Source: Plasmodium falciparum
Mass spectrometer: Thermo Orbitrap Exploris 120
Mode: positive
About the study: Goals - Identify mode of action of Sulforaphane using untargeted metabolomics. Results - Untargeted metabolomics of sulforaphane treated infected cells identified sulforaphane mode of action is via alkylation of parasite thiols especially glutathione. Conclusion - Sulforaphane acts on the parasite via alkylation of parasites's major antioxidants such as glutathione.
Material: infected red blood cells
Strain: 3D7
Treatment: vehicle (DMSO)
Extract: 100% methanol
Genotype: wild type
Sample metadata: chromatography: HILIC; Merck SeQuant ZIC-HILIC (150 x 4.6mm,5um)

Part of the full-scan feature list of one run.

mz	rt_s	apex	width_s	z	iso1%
162.149	31	2.6e6	13	-	-
75.502	32	2.6e6	5	-	-
162.149	39	2.4e6	18	-	-
212.095	54	1.2e7	6	-	-
212.095	63	1.2e7	11	-	-
75.502	74	2.9e6	66	-	-
212.095	113	1.4e7	49	-	-
212.095	124	1.3e7	7	-	-
212.095	134	1.4e7	10	-	-
601.520	139	5.5e6	10	1	39
599.504	139	3.0e6	10	1	39
766.559	139	4.6e7	9	1	45
792.575	139	4.1e7	10	1	45
790.559	139	2.8e7	11	1	46
788.544	139	2.0e7	12	1	49
764.544	139	1.8e7	10	1	47
577.519	139	1.6e7	10	1	40
814.559	139	1.6e7	10	1	48
603.535	139	1.0e7	10	1	40
816.575	139	7.4e6	9	1	53
749.533	139	5.6e6	9	1	44
575.504	139	5.5e6	8	1	36
840.575	139	4.8e6	12	1	46
775.549	139	4.2e6	8	1	48
842.591	139	3.0e6	9	1	48
625.519	139	2.7e6	9	1	47
786.528	140	7.6e6	12	1	45
605.552	140	3.2e6	12	1	48
762.529	141	7.1e6	13	1	44
812.544	142	2.2e7	14	1	47
838.560	142	6.1e6	14	1	51
810.528	142	6.0e6	13	1	54
836.544	143	7.3e6	12	1	55
84.510	144	3.9e6	4	-	-
660.557	145	4.8e6	24	1	46
634.541	145	4.1e6	20	1	42
658.541	145	3.6e6	15	1	50
636.557	145	3.4e6	28	1	43
632.525	145	2.7e6	8	1	39
806.570	147	2.6e7	22	1	50
832.585	147	4.0e6	23	1	51
663.454	147	3.4e6	13	1	42
764.523	147	2.9e6	42	-	-
808.585	148	7.2e7	36	-	-
780.554	148	3.7e7	20	1	48
738.507	148	7.1e6	40	1	36
680.481	148	5.1e6	12	1	52
754.539	148	3.3e6	24	1	40
81.045	148	2.4e6	77	-	-
756.554	149	3.2e7	34	1	47
835.604	149	5.1e6	40	-	-
782.569	150	9.3e7	34	1	48
809.589	150	3.8e7	34	-	-
730.539	150	6.1e6	34	-	-
86.953	150	4.3e6	34	-	-
770.570	150	3.8e6	137	-	-
89.843	150	3.3e6	35	-	-
794.569	151	4.4e6	124	1	57
758.570	152	1.7e8	56	-	-
784.585	152	7.4e7	57	1	48
732.554	152	4.2e7	56	1	43
84.286	152	7.9e6	60	-	-
714.507	152	4.3e6	76	-	-
741.526	152	4.2e6	87	-	-
87.177	152	3.3e6	27	-	-
796.585	152	3.1e6	46	-	-
834.601	153	9.7e6	42	-	-
645.208	153	3.3e6	4	-	-
690.435	154	2.4e6	18	-	-
706.539	155	1.1e7	75	1	47
84.398	155	3.7e6	56	-	-
731.542	155	3.0e6	34	-	-
759.573	156	7.8e7	56	-	-
767.542	156	4.7e6	96	-	-
632.101	156	2.6e6	21	-	-
676.026	156	2.5e6	16	-	-
656.416	157	4.1e6	9	-	-
695.438	157	3.4e6	12	-	-
649.911	157	3.0e6	18	-	-
658.416	157	2.6e6	21	-	-
685.432	157	2.5e6	9	-	-
636.402	158	3.9e6	20	-	-
671.091	158	2.6e6	12	-	-
680.763	159	2.9e6	9	-	-
670.867	159	2.5e6	19	3	88
661.307	159	2.4e6	8	-	-
689.334	159	2.4e6	14	-	-
689.234	159	2.7e6	5	-	-
636.501	160	5.4e6	4	-	-
658.717	160	4.3e6	7	-	-
667.221	160	3.4e6	19	-	-
675.871	160	3.3e6	5	-	-
760.630	160	3.1e6	15	-	-
654.415	160	3.1e6	8	-	-
649.711	160	3.1e6	22	-	-
685.654	160	2.9e6	8	-	-
724.789	160	2.9e6	5	-	-
685.032	161	3.0e6	12	-	-
667.522	161	3.0e6	15	-	-
676.227	161	3.0e6	14	-	-
671.523	161	2.5e6	6	2	88
654.113	162	4.0e6	17	-	-
627.698	162	4.0e6	5	-	-
645.308	162	3.8e6	21	-	-
658.516	162	3.5e6	18	-	-
654.314	162	3.3e6	8	-	-
640.805	162	3.0e6	11	-	-
689.435	162	2.7e6	15	-	-
670.979	162	2.7e6	14	3	84
632.401	162	2.7e6	12	-	-
667.322	163	3.5e6	15	-	-
680.429	163	3.2e6	17	-	-
641.006	163	3.2e6	15	-	-
645.408	163	3.0e6	18	-	-
662.818	163	2.9e6	13	-	-
675.760	163	2.5e6	21	-	-
627.798	163	2.5e6	15	2	63
649.811	164	4.0e6	11	-	-
671.825	164	3.9e6	19	-	-
663.019	164	3.3e6	11	-	-
666.087	164	3.1e6	12	-	-
632.000	164	2.4e6	25	-	-
685.544	164	2.4e6	23	-	-
690.546	164	2.4e6	25	-	-
662.719	164	2.4e6	17	-	-
836.616	165	1.1e7	102	1	51
666.199	165	2.7e6	21	-	-
689.536	165	2.6e6	11	-	-
675.983	165	2.6e6	9	-	-
676.329	165	2.5e6	15	-	-
811.604	166	1.5e7	102	-	-
766.538	166	9.1e6	103	-	-
658.616	166	4.8e6	5	-	-
676.427	166	3.6e6	11	-	-
680.874	166	2.6e6	6	-	-
640.314	166	2.4e6	5	-	-
667.422	167	3.5e6	9	-	-
640.906	167	3.0e6	16	2	50
663.120	167	2.9e6	12	-	-
693.738	167	2.4e6	5	-	-
84.510	168	2.7e7	21	-	-
700.442	168	3.9e6	5	-	-
649.610	168	3.5e6	19	-	-
636.603	168	3.2e6	6	-	-
810.601	169	2.9e7	95	-	-
746.570	169	2.7e7	161	-	-
84.622	169	1.3e7	27	-	-
720.555	169	7.8e6	89	-	-
654.214	169	4.3e6	12	-	-
773.589	169	4.0e6	81	-	-
676.126	169	3.5e6	11	-	-
661.196	169	2.4e6	10	-	-
671.724	170	3.4e6	19	-	-
760.548	170	3.1e6	68	-	-
645.509	172	3.5e6	26	-	-
760.539	173	4.5e6	101	1	40
671.624	173	3.6e6	18	2	51
641.106	173	2.8e6	24	-	-
87.177	173	2.8e6	15	-	-
202.078	174	7.1e6	108	-	-
701.560	175	3.5e6	52	-	-
662.919	175	3.2e6	11	-	-
654.013	175	2.9e6	12	-	-
689.560	175	2.7e6	52	-	-
760.585	176	6.0e8	119	1	47
786.601	176	1.1e8	127	1	49
703.575	176	3.9e7	68	1	42
84.510	176	2.8e7	17	-	-
747.573	176	1.3e7	160	-	-
740.523	176	9.3e6	93	-	-
772.585	176	6.9e6	97	-	-
87.401	176	4.9e6	69	-	-
730.575	176	3.7e6	137	-	-
84.733	176	3.2e6	92	-	-
745.593	176	2.7e6	120	-	-
736.576	177	1.4e7	120	-	-
87.512	177	2.4e6	125	-	-
721.558	179	3.6e6	94	1	29
87.625	180	5.5e6	28	-	-
675.544	180	3.5e6	54	-	-
760.630	180	3.5e6	41	-	-
87.736	180	2.6e6	25	-	-
84.622	186	1.2e7	5	-	-
734.570	187	1.3e8	124	1	45
81.619	187	6.0e6	76	-	-
749.590	187	3.7e6	139	-	-
81.731	187	2.7e6	35	-	-
87.625	191	6.5e6	23	-	-
524.371	191	3.1e6	24	1	42
224.186	193	9.3e6	16	1	10
251.185	193	7.3e6	16	1	15
228.196	193	2.4e6	22	-	-
207.159	194	2.8e7	16	1	10
426.358	194	2.4e6	25	-	-
480.345	195	2.5e6	20	-	-
496.340	198	4.6e6	19	1	29
400.342	198	2.9e6	24	1	31
84.622	199	1.1e7	9	-	-
226.180	199	3.4e6	8	1	16
244.191	199	2.8e6	8	-	-
